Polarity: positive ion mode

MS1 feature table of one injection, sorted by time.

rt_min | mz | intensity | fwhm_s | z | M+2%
14.66 | 186.979 | 2.7e1 | 6 | - | -
14.66 | 685.079 | 2.5e1 | 5 | - | -
14.66 | 291.594 | 2.2e1 | 4 | - | -
14.66 | 368.606 | 2.2e1 | 4 | - | -
14.66 | 540.648 | 1.4e1 | 5 | - | -
14.67 | 668.301 | 4.0e1 | 3 | - | -
14.67 | 542.152 | 3.9e1 | 19 | - | -
14.67 | 599.372 | 2.8e1 | 5 | - | -
14.67 | 433.216 | 2.6e1 | 3 | - | -
14.67 | 494.436 | 2.4e1 | 5 | - | -
14.67 | 508.461 | 2.3e1 | 5 | - | -
14.67 | 540.524 | 1.7e1 | 5 | - | -
14.67 | 582.562 | 1.7e1 | 5 | - | -
14.68 | 483.244 | 7.2e1 | 22 | - | -
14.68 | 617.370 | 4.5e1 | 5 | - | -
14.68 | 989.464 | 3.2e1 | 5 | - | -
14.68 | 506.447 | 2.7e1 | 7 | - | -
14.68 | 538.153 | 2.1e1 | 7 | - | -
14.68 | 580.534 | 2.1e1 | 8 | - | -
14.69 | 1023.376 | 3.8e1 | 18 | - | -
14.69 | 223.987 | 2.6e1 | 8 | - | -
14.69 | 383.162 | 2.6e1 | 3 | - | -
14.69 | 531.364 | 2.3e1 | 7 | - | -
14.69 | 811.291 | 1.5e1 | 5 | - | -
14.69 | 948.455 | 1.5e1 | 6 | - | -
14.70 | 596.567 | 1.9e1 | 4 | - | -
14.71 | 140.997 | 4.0e1 | 6 | - | -
14.71 | 511.186 | 3.7e1 | 5 | - | -
14.71 | 543.147 | 3.4e1 | 4 | - | -
14.71 | 417.221 | 2.4e1 | 7 | - | -
14.71 | 413.248 | 1.5e1 | 5 | - | -
14.71 | 650.591 | 1.4e1 | 3 | - | -
14.71 | 967.478 | 5.1e1 | 10 | - | -
14.71 | 639.066 | 3.7e1 | 4 | - | -
14.72 | 987.435 | 6.3e1 | 18 | - | -
14.72 | 527.198 | 2.6e1 | 6 | - | -
14.72 | 536.153 | 2.3e1 | 4 | - | -
14.73 | 616.363 | 2.0e1 | 7 | - | -
14.73 | 484.233 | 1.4e1 | 4 | - | -
14.74 | 502.193 | 3.4e1 | 10 | - | -
